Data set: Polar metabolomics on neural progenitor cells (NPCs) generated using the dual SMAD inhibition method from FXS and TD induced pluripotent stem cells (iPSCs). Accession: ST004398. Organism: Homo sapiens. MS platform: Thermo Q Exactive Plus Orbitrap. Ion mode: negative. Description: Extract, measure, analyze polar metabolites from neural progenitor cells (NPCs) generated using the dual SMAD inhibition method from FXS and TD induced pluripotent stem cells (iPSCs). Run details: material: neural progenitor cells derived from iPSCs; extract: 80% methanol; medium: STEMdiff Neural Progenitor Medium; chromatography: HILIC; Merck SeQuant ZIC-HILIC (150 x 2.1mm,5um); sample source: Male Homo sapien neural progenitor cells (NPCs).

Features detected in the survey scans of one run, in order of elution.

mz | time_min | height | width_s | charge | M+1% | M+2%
194.939 | 7.02 | 1.5e5 | 31 | - | - | -
348.087 | 7.03 | 3.8e5 | 9 | 1 | 13 | -
209.067 | 7.05 | 1.4e5 | 7 | - | - | -
110.071 | 7.05 | 1.4e5 | 6 | - | - | -
171.138 | 7.07 | 2.4e5 | 114 | - | - | -
360.011 | 7.09 | 1.4e5 | 13 | - | - | -
347.026 | 7.09 | 1.4e5 | 46 | - | - | -
283.030 | 7.12 | 5.9e5 | 13 | 1 | 4 | -
361.008 | 7.12 | 4.8e5 | 13 | 1 | 13 | -
282.034 | 7.12 | 1.9e5 | 11 | - | - | -
379.069 | 7.12 | 1.8e5 | 13 | 1 | 12 | -
88.003 | 7.12 | 1.4e5 | 27 | - | - | -
162.040 | 7.12 | 1.3e5 | 10 | - | - | -
367.105 | 7.12 | 1.1e6 | 9 | 1 | 14 | 8
366.109 | 7.12 | 2.8e5 | 9 | - | - | -
113.023 | 7.14 | 4.2e5 | 16 | - | - | -
130.086 | 7.17 | 1.1e6 | 36 | - | - | -
153.016 | 7.17 | 2.6e5 | 11 | - | - | -
74.992 | 7.17 | 2.4e5 | 39 | - | - | -
134.046 | 7.17 | 2.1e5 | 70 | - | - | -
160.070 | 7.17 | 1.6e5 | 11 | - | - | -
132.029 | 7.17 | 1.6e5 | 10 | - | - | -
180.041 | 7.17 | 1.4e5 | 7 | - | - | -
134.054 | 7.17 | 1.4e5 | 11 | - | - | -
327.057 | 7.17 | 1.1e6 | 16 | 1 | 13 | 2
315.094 | 7.17 | 2.0e5 | 10 | - | - | -
114.055 | 7.19 | 9.0e5 | 27 | - | - | -
239.003 | 7.19 | 6.0e5 | 17 | - | - | -
290.088 | 7.19 | 3.0e5 | 13 | 1 | 8 | -
137.054 | 7.19 | 1.5e5 | 7 | - | - | -
124.039 | 7.19 | 1.4e5 | 41 | - | - | -
322.083 | 7.19 | 6.3e5 | 10 | - | - | -
334.992 | 7.21 | 3.9e5 | 17 | 1 | 9 | 6
383.114 | 7.21 | 1.7e5 | 10 | 1 | 17 | -
106.036 | 7.21 | 1.5e5 | 16 | - | - | -
157.011 | 7.21 | 1.4e5 | 11 | - | - | -
174.041 | 7.21 | 1.4e5 | 9 | - | - | -
215.068 | 7.21 | 1.3e5 | 7 | - | - | -
293.049 | 7.22 | 2.2e5 | 7 | 1 | 9 | -
279.053 | 7.24 | 4.5e5 | 7 | 1 | 7 | -
143.035 | 7.24 | 1.8e5 | 16 | - | - | -
238.007 | 7.24 | 1.6e5 | 18 | - | - | -
220.084 | 7.24 | 1.6e5 | 4 | - | - | -
192.988 | 7.29 | 1.9e5 | 10 | - | - | -
260.980 | 7.31 | 1.5e5 | 9 | - | - | -
74.960 | 7.31 | 1.5e5 | 7 | - | - | -
258.982 | 7.31 | 1.3e5 | 10 | - | - | -
137.035 | 7.33 | 6.2e5 | 14 | - | - | -
76.987 | 7.33 | 1.8e5 | 7 | - | - | -
115.002 | 7.33 | 1.5e5 | 13 | - | - | -
187.081 | 7.33 | 1.4e5 | 10 | - | - | -
211.001 | 7.36 | 9.6e5 | 11 | - | - | -
197.807 | 7.36 | 7.4e5 | 14 | - | - | -
195.810 | 7.36 | 4.9e5 | 13 | - | - | -
169.833 | 7.36 | 4.2e5 | 19 | - | - | -
199.804 | 7.36 | 3.3e5 | 16 | - | - | -
168.835 | 7.36 | 1.9e5 | 10 | - | - | -
172.829 | 7.36 | 1.9e5 | 9 | - | - | -
330.862 | 7.36 | 1.7e5 | 9 | - | - | -
164.835 | 7.36 | 1.5e5 | 7 | - | - | -
216.036 | 7.36 | 1.5e5 | 13 | - | - | -
185.111 | 7.36 | 1.4e5 | 90 | - | - | -
254.882 | 7.36 | 4.0e5 | 7 | - | - | -
226.987 | 7.36 | 1.7e5 | 16 | - | - | -
170.832 | 7.38 | 3.5e5 | 10 | - | - | -
171.831 | 7.38 | 2.3e5 | 13 | - | - | -
304.999 | 7.38 | 1.5e5 | 7 | - | - | -
100.011 | 7.38 | 1.5e5 | 10 | - | - | -
360.960 | 7.38 | 1.4e5 | 7 | - | - | -
262.996 | 7.39 | 5.4e5 | 5 | - | - | -
303.002 | 7.39 | 3.9e5 | 9 | - | - | -
324.098 | 7.39 | 2.1e5 | 7 | - | - | -
305.045 | 7.39 | 2.0e5 | 12 | - | - | -
78.917 | 7.41 | 1.3e6 | 16 | - | - | -
325.095 | 7.41 | 8.2e5 | 6 | 1 | 11 | -
260.998 | 7.41 | 6.6e5 | 5 | - | - | -
96.921 | 7.41 | 6.1e5 | 6 | - | - | -
163.024 | 7.41 | 4.5e5 | 10 | - | - | -
252.884 | 7.41 | 3.6e5 | 7 | - | - | -
371.137 | 7.41 | 2.9e5 | 9 | - | - | -
103.002 | 7.41 | 1.6e5 | 16 | - | - | -
161.008 | 7.41 | 1.6e5 | 7 | - | - | -
307.067 | 7.41 | 1.9e5 | 7 | - | - | -
211.931 | 7.43 | 3.2e5 | 14 | - | - | -
269.014 | 7.43 | 3.2e5 | 14 | - | - | -
294.993 | 7.43 | 2.7e5 | 13 | - | - | -
192.051 | 7.43 | 1.8e5 | 6 | - | - | -
166.834 | 7.43 | 1.7e5 | 13 | - | - | -
136.862 | 7.43 | 1.5e5 | 10 | - | - | -
124.987 | 7.43 | 1.4e5 | 14 | - | - | -
316.981 | 7.43 | 7.0e5 | 6 | - | - | -
238.007 | 7.43 | 4.3e5 | 7 | - | - | -
293.055 | 7.43 | 3.4e5 | 7 | - | - | -
429.068 | 7.43 | 2.1e5 | 6 | - | - | -
289.070 | 7.43 | 1.9e5 | 11 | - | - | -
372.971 | 7.43 | 1.4e5 | 10 | - | - | -
343.004 | 7.43 | 1.3e5 | 6 | - | - | -
207.068 | 7.45 | 1.1e6 | 14 | - | - | -
209.934 | 7.45 | 7.9e5 | 11 | - | - | -
138.874 | 7.45 | 7.5e5 | 10 | - | - | -
136.876 | 7.45 | 7.5e5 | 10 | - | - | -
286.046 | 7.45 | 4.5e5 | 4 | - | - | -
287.912 | 7.45 | 4.4e5 | 14 | - | - | -
252.055 | 7.45 | 3.8e5 | 9 | - | - | -
140.871 | 7.45 | 3.2e5 | 9 | - | - | -
370.012 | 7.45 | 3.0e5 | 7 | - | - | -
206.071 | 7.45 | 2.6e5 | 10 | - | - | -
388.023 | 7.45 | 2.6e5 | 9 | - | - | -
475.110 | 7.45 | 2.5e5 | 6 | 1 | 19 | -
441.000 | 7.45 | 2.5e5 | 7 | - | - | -
418.113 | 7.45 | 2.0e5 | 11 | 1 | 19 | 35
295.051 | 7.45 | 1.9e5 | 9 | - | - | -
289.909 | 7.45 | 1.8e5 | 23 | - | - | -
165.836 | 7.45 | 1.7e5 | 6 | - | - | -
338.966 | 7.45 | 1.6e5 | 7 | - | - | -
315.985 | 7.45 | 1.6e5 | 7 | - | - | -
340.963 | 7.45 | 1.5e5 | 6 | - | - | -
371.009 | 7.46 | 5.3e5 | 8 | 1 | 16 | -
267.035 | 7.46 | 4.4e5 | 9 | - | - | -
389.019 | 7.46 | 4.3e5 | 7 | 1 | 16 | -
362.027 | 7.46 | 4.1e5 | 7 | - | - | -
448.986 | 7.46 | 2.4e5 | 7 | 1 | 19 | -
311.042 | 7.46 | 2.0e5 | 9 | - | - | -
372.141 | 7.46 | 1.7e5 | 9 | - | - | -
245.115 | 7.46 | 1.5e5 | 16 | - | - | -
474.114 | 7.46 | 1.4e5 | 6 | - | - | -
249.024 | 7.46 | 1.4e5 | 9 | - | - | -
150.886 | 7.48 | 5.5e5 | 11 | - | - | -
152.883 | 7.48 | 5.0e5 | 11 | - | - | -
110.925 | 7.48 | 2.5e5 | 19 | - | - | -
270.798 | 7.48 | 2.4e5 | 10 | - | - | -
154.880 | 7.48 | 2.0e5 | 10 | - | - | -
171.102 | 7.48 | 1.8e5 | 10 | - | - | -
110.974 | 7.48 | 1.8e5 | 9 | - | - | -
192.022 | 7.48 | 1.8e5 | 11 | - | - | -
157.086 | 7.48 | 1.5e5 | 17 | - | - | -
293.032 | 7.48 | 1.4e5 | 9 | - | - | -
268.801 | 7.48 | 4.6e5 | 10 | - | - | -
266.804 | 7.48 | 2.5e5 | 11 | - | - | -
234.921 | 7.48 | 2.0e5 | 21 | - | - | -
93.008 | 7.50 | 1.3e6 | 7 | - | - | -
90.008 | 7.50 | 1.1e6 | 7 | - | - | -
134.882 | 7.50 | 7.2e5 | 20 | - | - | -
169.097 | 7.50 | 4.5e5 | 20 | - | - | -
200.057 | 7.50 | 4.0e5 | 4 | - | - | -
176.046 | 7.50 | 3.8e5 | 20 | - | - | -
174.946 | 7.50 | 3.6e5 | 19 | - | - | -
211.073 | 7.50 | 3.3e5 | 13 | - | - | -
204.088 | 7.50 | 3.3e5 | 13 | - | - | -
190.892 | 7.50 | 3.3e5 | 9 | - | - | -
440.872 | 7.50 | 2.9e5 | 11 | 1 | 32 | -
218.068 | 7.50 | 2.7e5 | 11 | - | - | -
145.061 | 7.50 | 2.6e5 | 7 | - | - | -
192.889 | 7.50 | 2.4e5 | 9 | - | - | -
172.027 | 7.50 | 2.3e5 | 13 | - | - | -
406.902 | 7.50 | 2.2e5 | 17 | 1 | 21 | -
172.051 | 7.50 | 2.2e5 | 10 | - | - | -
94.040 | 7.50 | 2.1e5 | 6 | - | - | -
213.078 | 7.50 | 2.0e5 | 16 | - | - | -
84.027 | 7.50 | 1.9e5 | 14 | - | - | -
153.030 | 7.50 | 1.8e5 | 13 | - | - | -
97.003 | 7.50 | 1.7e5 | 7 | - | - | -
221.067 | 7.50 | 1.4e5 | 6 | - | - | -
225.054 | 7.50 | 1.4e5 | 4 | - | - | -
146.866 | 7.52 | 1.3e6 | 20 | - | - | -
80.964 | 7.52 | 5.9e5 | 114 | - | - | -
108.901 | 7.52 | 3.9e5 | 21 | - | - | -
156.040 | 7.52 | 2.5e5 | 7 | - | - | -
126.018 | 7.52 | 1.7e5 | 6 | - | - | -
252.066 | 7.52 | 1.6e5 | 15 | - | - | -
172.071 | 7.52 | 1.5e5 | 9 | - | - | -
307.080 | 7.52 | 1.4e5 | 21 | - | - | -
336.899 | 7.53 | 1.1e6 | 16 | - | - | -
434.893 | 7.53 | 1.7e5 | 13 | 1 | 42 | 44
348.087 | 7.53 | 1.6e5 | 10 | - | - | -
258.073 | 7.53 | 1.5e5 | 10 | - | - | -
131.889 | 7.55 | 1.3e6 | 20 | - | - | -
311.912 | 7.55 | 8.9e5 | 15 | - | - | -
329.923 | 7.55 | 8.4e5 | 20 | - | - | -
133.886 | 7.55 | 4.4e5 | 20 | - | - | -
217.083 | 7.55 | 4.2e5 | 14 | - | - | -
275.935 | 7.55 | 4.1e5 | 20 | - | - | -
132.945 | 7.55 | 3.7e5 | 20 | - | - | -
315.905 | 7.55 | 2.5e5 | 12 | - | - | -
292.892 | 7.55 | 2.4e5 | 16 | - | - | -
379.909 | 7.55 | 2.2e5 | 13 | - | - | -
220.101 | 7.55 | 1.9e5 | 16 | - | - | -
390.886 | 7.55 | 1.5e5 | 13 | - | - | -
334.913 | 7.55 | 1.5e5 | 20 | - | - | -
233.924 | 7.55 | 3.5e5 | 22 | - | - | -
364.889 | 7.55 | 3.4e5 | 21 | 1 | 30 | -
246.057 | 7.57 | 7.9e5 | 20 | 1 | 13 | 40
254.939 | 7.57 | 7.0e5 | 17 | - | - | -
259.921 | 7.57 | 4.8e5 | 17 | 1 | 15 | -
251.945 | 7.57 | 4.1e5 | 17 | - | - | -
335.902 | 7.57 | 3.1e5 | 13 | - | - | -
302.928 | 7.57 | 3.1e5 | 11 | - | - | -
253.942 | 7.57 | 3.1e5 | 17 | 1 | 9 | 31
337.898 | 7.57 | 2.8e5 | 14 | - | - | -
343.051 | 7.57 | 2.7e5 | 20 | - | - | -
